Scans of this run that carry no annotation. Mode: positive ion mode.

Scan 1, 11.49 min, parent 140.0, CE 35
140.0 (4)
123.1 (5)
122.0 (100)

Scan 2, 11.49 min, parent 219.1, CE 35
204.1 (6)
203.0 (5)
175.1 (100)

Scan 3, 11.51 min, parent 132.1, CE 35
87.1 (22)
86.1 (100)

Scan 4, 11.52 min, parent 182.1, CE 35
165.0 (100)
136.1 (25)

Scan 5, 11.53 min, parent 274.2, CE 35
257.2 (5)
256.1 (5)
229.3 (3)
228.1 (2)
196.2 (5)
114.2 (78)
100.1 (100)
85.2 (1)

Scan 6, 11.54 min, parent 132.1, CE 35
87.1 (16)
86.1 (100)

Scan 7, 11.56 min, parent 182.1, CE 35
165.0 (100)
154.1 (1)
136.1 (25)

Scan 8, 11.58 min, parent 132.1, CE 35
87.1 (22)
86.0 (100)

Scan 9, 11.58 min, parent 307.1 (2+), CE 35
540.3 (7)
539.1 (17)
538.2 (7)
486.2 (18)
485.1 (50)
484.1 (43)
410.2 (11)
409.1 (11)
357.1 (13)
356.1 (56)
355.1 (94)
299.8 (35)
298.9 (91)
290.2 (7)
276.7 (18)
275.9 (50)
270.7 (12)
269.9 (38)
243.9 (6)
242.9 (33)
131.0 (31)
130.0 (100)

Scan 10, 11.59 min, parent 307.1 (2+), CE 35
540.2 (7)
539.1 (10)
487.3 (8)
486.1 (28)
485.1 (47)
484.1 (18)
410.1 (11)
357.2 (24)
356.2 (66)
355.1 (56)
300.3 (15)
299.3 (100)
290.0 (7)
277.1 (8)
276.3 (55)
270.8 (19)
270.1 (25)
243.9 (10)
243.0 (25)
132.2 (7)
131.1 (41)
130.1 (69)

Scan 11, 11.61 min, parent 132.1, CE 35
87.1 (21)
86.1 (100)

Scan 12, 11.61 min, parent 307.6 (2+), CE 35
540.2 (6)
539.2 (12)
538.2 (7)
486.1 (15)
485.1 (51)
484.1 (47)
410.1 (11)
409.1 (11)
381.0 (7)
357.1 (9)
356.1 (55)
355.1 (100)
299.7 (29)
298.9 (98)
276.7 (12)
275.9 (53)
270.7 (11)
269.9 (39)
243.9 (7)
242.9 (37)
131.0 (29)
130.1 (98)

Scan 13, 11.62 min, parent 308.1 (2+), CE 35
540.2 (10)
539.1 (11)
487.2 (6)
486.1 (30)
485.1 (45)
484.2 (20)
410.2 (8)
382.0 (7)
357.1 (26)
356.2 (60)
355.1 (61)
300.3 (18)
299.3 (100)
276.3 (62)
271.2 (6)
270.4 (33)
261.7 (6)
243.9 (13)
243.0 (20)
132.1 (7)
131.1 (35)
130.0 (65)

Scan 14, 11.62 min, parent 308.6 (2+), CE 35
541.2 (9)
540.2 (24)
487.1 (40)
486.1 (71)
485.1 (42)
484.2 (9)
411.2 (15)
358.1 (19)
357.1 (73)
356.1 (88)
355.1 (59)
300.3 (81)
299.6 (100)
290.2 (11)
277.3 (35)
276.5 (60)
270.8 (71)
244.3 (12)
243.3 (47)
132.2 (26)
131.0 (75)
130.1 (99)

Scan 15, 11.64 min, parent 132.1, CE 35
87.1 (20)
86.1 (100)
85.1 (1)

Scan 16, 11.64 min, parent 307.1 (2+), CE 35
540.3 (5)
539.3 (12)
538.2 (9)
486.2 (18)
485.1 (53)
484.1 (40)
410.2 (12)
409.0 (8)
380.9 (6)
357.1 (8)
356.1 (52)
355.1 (88)
299.7 (30)
298.9 (93)
276.6 (11)
275.9 (48)
270.7 (8)
269.9 (36)
244.0 (5)
242.9 (36)
131.1 (29)
130.1 (100)

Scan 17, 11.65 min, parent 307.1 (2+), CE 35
540.2 (10)
539.1 (11)
487.2 (8)
486.1 (30)
485.1 (44)
484.3 (18)
411.1 (4)
410.1 (9)
357.1 (25)
356.1 (65)
355.1 (55)
300.3 (16)
299.3 (100)
277.2 (7)
276.3 (53)
271.1 (5)
270.3 (37)
243.9 (8)
243.0 (27)
132.1 (6)
131.1 (44)
130.1 (68)

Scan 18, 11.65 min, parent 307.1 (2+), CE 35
539.2 (8)
538.1 (10)
485.1 (40)
484.0 (44)
467.3 (3)
410.2 (5)
409.1 (12)
382.2 (2)
381.0 (5)
356.1 (33)
355.1 (86)
298.8 (100)
289.1 (6)
275.8 (48)
269.9 (40)
260.9 (5)
242.9 (34)
231.2 (3)
179.0 (3)
144.2 (3)
131.1 (14)
130.0 (87)

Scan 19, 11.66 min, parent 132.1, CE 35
87.1 (19)
86.1 (100)

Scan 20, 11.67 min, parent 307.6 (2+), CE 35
539.3 (12)
538.2 (8)
486.2 (22)
485.1 (48)
484.1 (51)
410.2 (7)
409.1 (8)
381.2 (7)
357.2 (10)
356.2 (50)
355.1 (100)
299.7 (32)
298.9 (94)
276.7 (14)
275.9 (52)
270.7 (9)
269.9 (31)
260.9 (5)
243.9 (9)
242.9 (39)
131.0 (26)
130.0 (92)

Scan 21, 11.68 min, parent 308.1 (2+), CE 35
540.2 (7)
539.2 (10)
487.0 (4)
486.1 (27)
485.1 (43)
484.2 (19)
410.1 (10)
409.2 (4)
382.2 (5)
357.2 (22)
356.1 (59)
355.1 (63)
300.2 (13)
299.4 (100)
277.1 (4)
276.3 (56)
270.3 (37)
243.8 (15)
243.0 (20)
132.2 (7)
131.1 (36)
130.0 (70)

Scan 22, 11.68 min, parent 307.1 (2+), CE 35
539.1 (12)
538.2 (9)
485.2 (37)
484.1 (51)
410.2 (8)
409.1 (10)
382.1 (3)
381.1 (5)
356.2 (32)
355.1 (91)
298.8 (100)
275.9 (53)
270.3 (17)
269.6 (21)
261.2 (3)
244.1 (3)
243.2 (15)
242.6 (16)
179.2 (3)
144.2 (3)
131.1 (15)
130.0 (81)

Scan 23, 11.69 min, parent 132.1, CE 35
87.1 (21)
86.1 (100)

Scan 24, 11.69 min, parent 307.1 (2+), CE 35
540.2 (7)
539.1 (12)
538.1 (8)
486.2 (17)
485.1 (52)
484.1 (52)
410.1 (8)
409.1 (10)
381.0 (6)
357.2 (11)
356.1 (51)
355.1 (90)
299.3 (89)
298.6 (40)
276.7 (13)
275.9 (52)
270.7 (9)
269.9 (40)
243.9 (6)
242.9 (34)
131.1 (27)
130.0 (100)

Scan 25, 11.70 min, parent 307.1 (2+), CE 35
540.2 (15)
539.1 (16)
487.2 (8)
486.1 (41)
485.1 (67)
484.1 (19)
411.2 (8)
410.1 (13)
409.1 (7)
382.1 (8)
357.1 (30)
356.2 (79)
355.1 (74)
299.8 (78)
299.1 (76)
277.2 (15)
276.3 (72)
270.4 (57)
243.9 (14)
243.0 (42)
131.1 (53)
130.1 (100)

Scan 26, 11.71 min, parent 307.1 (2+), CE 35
539.3 (10)
538.1 (13)
485.2 (39)
484.1 (59)
467.2 (2)
466.2 (3)
410.1 (6)
409.1 (15)
382.1 (3)
381.0 (7)
356.2 (31)
355.1 (100)
299.2 (49)
298.6 (58)
289.0 (4)
275.9 (46)
269.9 (38)
242.8 (35)
231.1 (3)
179.2 (3)
131.2 (16)
130.1 (86)

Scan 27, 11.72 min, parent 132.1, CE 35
87.1 (21)
86.0 (100)

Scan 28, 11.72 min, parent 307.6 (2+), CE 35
540.2 (6)
539.1 (13)
538.1 (9)
486.2 (16)
485.1 (41)
484.1 (43)
410.2 (7)
409.1 (11)
382.2 (4)
381.1 (7)
357.1 (10)
356.1 (49)
355.1 (86)
299.7 (22)
299.0 (100)
276.7 (13)
275.9 (47)
270.8 (10)
270.0 (33)
243.0 (41)
131.1 (25)
130.0 (85)

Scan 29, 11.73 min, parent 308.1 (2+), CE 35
540.1 (8)
539.1 (15)
487.2 (5)
486.1 (27)
485.1 (48)
484.1 (17)
410.1 (9)
382.0 (8)
357.1 (22)
356.1 (58)
355.1 (64)
300.2 (15)
299.3 (100)
277.2 (9)
276.3 (56)
270.7 (21)
270.0 (22)
243.8 (15)
243.0 (25)
132.0 (9)
131.0 (35)
130.1 (74)

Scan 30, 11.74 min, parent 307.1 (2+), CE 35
539.1 (12)
538.1 (11)
485.1 (35)
484.1 (49)
467.2 (2)
410.2 (7)
409.1 (11)
382.1 (3)
381.1 (7)
356.1 (33)
355.1 (95)
298.9 (100)
290.5 (3)
289.2 (3)
275.9 (51)
270.3 (17)
269.6 (16)
260.9 (4)
242.9 (30)
231.2 (3)
131.1 (14)
130.0 (82)

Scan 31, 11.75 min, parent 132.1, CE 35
87.1 (21)
86.1 (100)

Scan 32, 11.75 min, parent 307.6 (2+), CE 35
540.2 (9)
539.1 (12)
538.2 (5)
486.2 (16)
485.1 (53)
484.1 (40)
410.2 (6)
409.1 (9)
382.1 (7)
357.1 (10)
356.1 (54)
355.1 (92)
299.8 (26)
298.9 (94)
276.7 (11)
275.9 (53)
270.7 (6)
269.9 (45)
243.3 (25)
242.6 (18)
131.1 (30)
130.0 (100)

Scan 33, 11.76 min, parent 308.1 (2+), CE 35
540.2 (10)
539.1 (11)
487.1 (7)
486.1 (29)
485.2 (41)
484.1 (12)
411.2 (5)
410.1 (5)
358.2 (5)
357.1 (21)
356.1 (51)
355.1 (49)
300.3 (9)
299.4 (100)
277.2 (8)
276.3 (43)
271.2 (5)
270.3 (31)
243.3 (26)
132.0 (4)
131.0 (32)
130.1 (62)

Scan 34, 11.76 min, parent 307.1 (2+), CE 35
539.3 (11)
538.1 (12)
485.1 (37)
484.1 (55)
410.3 (4)
409.1 (12)
382.1 (3)
381.1 (5)
356.1 (32)
355.1 (91)
298.8 (100)
288.9 (3)
275.9 (50)
269.8 (37)
261.0 (3)
244.1 (3)
243.2 (17)
242.6 (18)
231.0 (3)
144.0 (2)
131.0 (11)
130.0 (78)

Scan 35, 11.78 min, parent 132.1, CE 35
87.1 (20)
86.1 (100)
85.1 (2)

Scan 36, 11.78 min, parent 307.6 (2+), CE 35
540.3 (7)
539.2 (13)
538.1 (10)
486.1 (15)
485.1 (50)
484.2 (48)
410.1 (10)
409.1 (10)
381.0 (4)
357.1 (10)
356.1 (54)
355.1 (90)
299.7 (30)
298.9 (96)
276.2 (44)
275.6 (21)
270.7 (9)
269.9 (36)
243.8 (6)
242.9 (38)
131.1 (25)
130.1 (100)

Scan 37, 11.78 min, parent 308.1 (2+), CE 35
540.2 (9)
539.1 (11)
487.2 (9)
486.1 (29)
485.2 (62)
484.2 (17)
410.1 (9)
382.0 (5)
357.2 (25)
356.1 (82)
355.1 (56)
300.3 (16)
299.3 (100)
276.8 (42)
276.0 (34)
271.3 (6)
270.3 (39)
243.8 (14)
243.0 (26)
132.1 (6)
131.1 (43)
130.0 (78)

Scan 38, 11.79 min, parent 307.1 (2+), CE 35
539.2 (12)
538.2 (12)
485.2 (40)
484.1 (53)
410.2 (7)
409.1 (14)
382.0 (4)
381.1 (6)
356.2 (34)
355.1 (100)
299.2 (52)
298.5 (52)
289.2 (4)
275.9 (51)
269.9 (30)
261.0 (3)
242.8 (36)
231.2 (5)
179.1 (5)
144.0 (2)
131.1 (16)
130.1 (96)

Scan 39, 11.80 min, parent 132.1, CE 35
87.1 (20)
86.1 (100)

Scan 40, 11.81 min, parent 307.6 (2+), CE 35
540.1 (6)
539.1 (9)
538.2 (8)
486.2 (14)
485.1 (46)
484.1 (51)
410.1 (11)
409.1 (8)
381.1 (6)
357.2 (11)
356.1 (55)
355.1 (100)
299.7 (32)
298.9 (95)
276.6 (10)
275.9 (57)
270.8 (6)
270.0 (40)
243.8 (6)
242.9 (34)
131.1 (33)
130.0 (93)

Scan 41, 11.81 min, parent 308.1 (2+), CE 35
540.2 (8)
539.2 (10)
487.2 (8)
486.2 (24)
485.2 (44)
484.2 (18)
411.1 (5)
410.1 (7)
409.1 (5)
358.2 (5)
357.1 (20)
356.1 (59)
355.2 (47)
300.3 (11)
299.4 (100)
277.3 (8)
276.3 (44)
270.3 (37)
243.9 (12)
243.1 (24)
131.0 (33)
130.1 (72)

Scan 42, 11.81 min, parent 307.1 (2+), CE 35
539.2 (12)
538.1 (10)
485.2 (37)
484.1 (56)
467.2 (4)
410.2 (7)
409.1 (14)
381.0 (7)
356.2 (35)
355.1 (100)
299.2 (59)
298.5 (49)
289.2 (5)
275.9 (52)
270.2 (25)
269.6 (18)
267.1 (3)
260.9 (3)
242.9 (40)
179.2 (2)
131.2 (14)
130.1 (91)

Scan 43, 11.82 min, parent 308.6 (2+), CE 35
541.2 (7)
540.2 (14)
487.2 (16)
486.1 (46)
485.2 (25)
411.1 (9)
410.0 (6)
358.2 (12)
357.1 (44)
356.1 (53)
355.2 (38)
300.8 (6)
299.8 (100)
277.3 (24)
276.5 (30)
271.2 (14)
270.5 (32)
243.8 (26)
243.0 (12)
132.2 (12)
131.1 (40)
130.0 (55)

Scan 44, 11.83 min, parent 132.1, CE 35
87.1 (21)
86.0 (100)

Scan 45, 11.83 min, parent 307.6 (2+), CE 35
539.2 (15)
538.2 (7)
486.2 (14)
485.2 (53)
484.0 (47)
410.1 (9)
409.0 (12)
381.2 (5)
357.1 (15)
356.1 (54)
355.1 (98)
299.7 (30)
298.9 (96)
276.6 (16)
275.9 (49)
270.7 (10)
269.9 (42)
243.2 (21)
242.6 (15)
231.1 (5)
131.0 (32)
130.0 (100)

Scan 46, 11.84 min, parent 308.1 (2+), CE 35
540.1 (9)
539.1 (9)
487.2 (6)
486.2 (27)
485.2 (49)
484.0 (12)
410.0 (8)
409.1 (5)
382.1 (5)
357.1 (21)
356.1 (54)
355.2 (50)
300.3 (9)
299.3 (100)
276.3 (48)
270.8 (19)
270.1 (20)
243.9 (12)
243.0 (20)
132.2 (7)
131.1 (35)
130.1 (67)

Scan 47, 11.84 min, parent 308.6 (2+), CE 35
541.3 (11)
540.2 (18)
487.2 (26)
486.2 (76)
485.2 (38)
484.0 (10)
411.1 (13)
410.2 (9)
358.1 (17)
357.1 (75)
356.2 (96)
355.1 (50)
300.3 (72)
299.6 (100)
276.7 (92)
271.1 (26)
270.5 (36)
244.2 (10)
243.3 (36)
132.1 (23)
131.1 (72)
130.0 (93)

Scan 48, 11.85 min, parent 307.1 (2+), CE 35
539.2 (10)
538.1 (13)
485.1 (42)
484.0 (63)
467.2 (2)
410.2 (9)
409.1 (15)
381.9 (3)
381.1 (6)
356.1 (34)
355.1 (100)
299.2 (53)
298.5 (54)
289.1 (4)
275.9 (47)
269.9 (39)
260.8 (3)
242.9 (31)
179.2 (3)
144.0 (2)
131.1 (14)
130.0 (87)

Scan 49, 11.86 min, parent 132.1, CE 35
87.1 (20)
86.1 (100)

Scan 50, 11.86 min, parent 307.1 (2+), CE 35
540.2 (6)
539.2 (9)
538.1 (9)
486.2 (18)
485.1 (51)
484.1 (52)
410.1 (11)
409.2 (12)
381.1 (6)
357.1 (10)
356.2 (57)
355.1 (100)
299.3 (83)
298.6 (37)
289.1 (6)
276.6 (14)
275.9 (58)
270.6 (9)
270.0 (41)
243.0 (35)
131.1 (27)
130.0 (99)

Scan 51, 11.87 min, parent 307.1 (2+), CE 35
540.2 (10)
539.3 (12)
487.2 (8)
486.2 (35)
485.1 (59)
484.1 (18)
410.2 (11)
357.1 (23)
356.2 (72)
355.1 (63)
300.2 (17)
299.3 (100)
290.1 (5)
277.2 (9)
276.3 (53)
270.8 (22)
270.1 (29)
243.8 (14)
243.0 (27)
132.1 (6)
131.1 (38)
130.1 (81)

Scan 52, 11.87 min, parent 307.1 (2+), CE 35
539.2 (12)
538.1 (10)
485.1 (35)
484.1 (52)
467.2 (2)
410.2 (7)
409.1 (9)
382.1 (2)
381.0 (7)
356.1 (28)
355.1 (80)
298.9 (100)
289.2 (5)
275.9 (56)
269.9 (38)
261.0 (3)
242.8 (25)
179.2 (2)
177.1 (2)
144.1 (2)
131.1 (12)
130.0 (79)

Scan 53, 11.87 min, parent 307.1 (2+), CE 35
541.2 (7)
540.1 (17)
487.2 (16)
486.2 (46)
485.1 (22)
484.0 (6)
410.2 (6)
358.2 (8)
357.1 (44)
356.1 (57)
355.2 (35)
300.8 (10)
299.8 (100)
277.3 (20)
276.6 (36)
271.3 (18)
270.6 (24)
243.8 (24)
243.0 (13)
132.1 (14)
131.1 (47)
130.0 (51)

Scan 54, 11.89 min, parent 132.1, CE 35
87.1 (21)
86.0 (100)

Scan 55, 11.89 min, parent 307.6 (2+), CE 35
540.2 (6)
539.1 (11)
538.1 (9)
486.2 (16)
485.1 (53)
484.1 (49)
410.0 (9)
409.1 (12)
381.1 (6)
357.2 (9)
356.1 (47)
355.2 (100)
299.7 (27)
298.9 (97)
276.6 (10)
276.0 (57)
270.4 (20)
269.7 (20)
243.9 (6)
242.9 (37)
131.1 (27)
130.0 (96)

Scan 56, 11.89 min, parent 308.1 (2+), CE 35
540.1 (10)
539.1 (15)
487.1 (9)
486.1 (31)
485.1 (49)
484.1 (17)
410.2 (9)
409.2 (6)
382.3 (8)
357.2 (26)
356.1 (59)
355.1 (53)
300.3 (13)
299.4 (100)
277.3 (9)
276.3 (58)
270.3 (43)
243.9 (15)
243.0 (24)
132.1 (5)
131.1 (38)
130.0 (72)

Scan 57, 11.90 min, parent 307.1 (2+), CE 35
539.2 (11)
538.1 (11)
485.1 (40)
484.1 (50)
467.2 (2)
466.2 (3)
410.2 (5)
409.1 (11)
381.1 (5)
356.2 (30)
355.1 (94)
298.9 (100)
289.2 (5)
275.8 (55)
269.8 (41)
260.7 (5)
242.9 (31)
231.2 (2)
162.1 (2)
144.2 (2)
131.1 (14)
130.0 (89)

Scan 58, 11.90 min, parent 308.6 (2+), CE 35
541.1 (13)
540.2 (22)
487.1 (39)
486.1 (69)
485.2 (41)
484.3 (12)
411.1 (14)
410.1 (15)
358.1 (21)
357.1 (62)
356.1 (87)
355.1 (53)
300.3 (64)
299.6 (98)
277.2 (45)
276.6 (51)
270.8 (72)
243.9 (48)
243.0 (22)
132.0 (22)
131.0 (60)
130.1 (100)

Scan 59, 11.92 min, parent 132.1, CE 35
87.1 (22)
86.1 (100)
85.2 (2)

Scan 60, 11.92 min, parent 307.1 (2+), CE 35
539.1 (11)
538.1 (10)
486.1 (18)
485.1 (49)
484.1 (46)
410.1 (9)
409.1 (7)
382.1 (6)
381.0 (7)
357.1 (10)
356.1 (51)
355.1 (100)
299.8 (37)
298.9 (95)
276.7 (14)
276.0 (52)
270.7 (10)
270.0 (32)
243.9 (10)
242.9 (36)
131.1 (25)
130.1 (91)

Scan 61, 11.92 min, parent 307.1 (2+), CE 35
540.2 (8)
539.1 (11)
487.2 (5)
486.1 (25)
485.1 (44)
484.1 (18)
411.1 (6)
410.1 (10)
409.0 (5)
357.2 (17)
356.2 (53)
355.1 (48)
300.3 (6)
299.3 (100)
277.2 (6)
276.3 (43)
270.3 (32)
243.8 (12)
243.0 (20)
132.1 (6)
131.0 (33)
130.1 (59)

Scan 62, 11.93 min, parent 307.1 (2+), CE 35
539.3 (10)
538.1 (11)
485.2 (39)
484.2 (54)
466.1 (3)
410.2 (4)
409.2 (11)
381.0 (8)
356.1 (35)
355.1 (100)
299.2 (56)
298.6 (48)
290.2 (3)
289.2 (8)
275.9 (45)
270.2 (16)
269.6 (19)
260.9 (5)
242.8 (33)
179.1 (3)
131.1 (16)
130.0 (96)

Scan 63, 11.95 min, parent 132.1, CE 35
87.1 (20)
86.1 (100)

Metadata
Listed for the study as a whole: Physcomitrium patens, blank sample
MS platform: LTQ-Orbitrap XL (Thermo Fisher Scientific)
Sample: organism: Physcomitrium patens; tissue: gametophore; strain: Gransden; treatment: 14C treatment
Study: Physcomitrella patens metabolite analysis using stable isotopes
Repository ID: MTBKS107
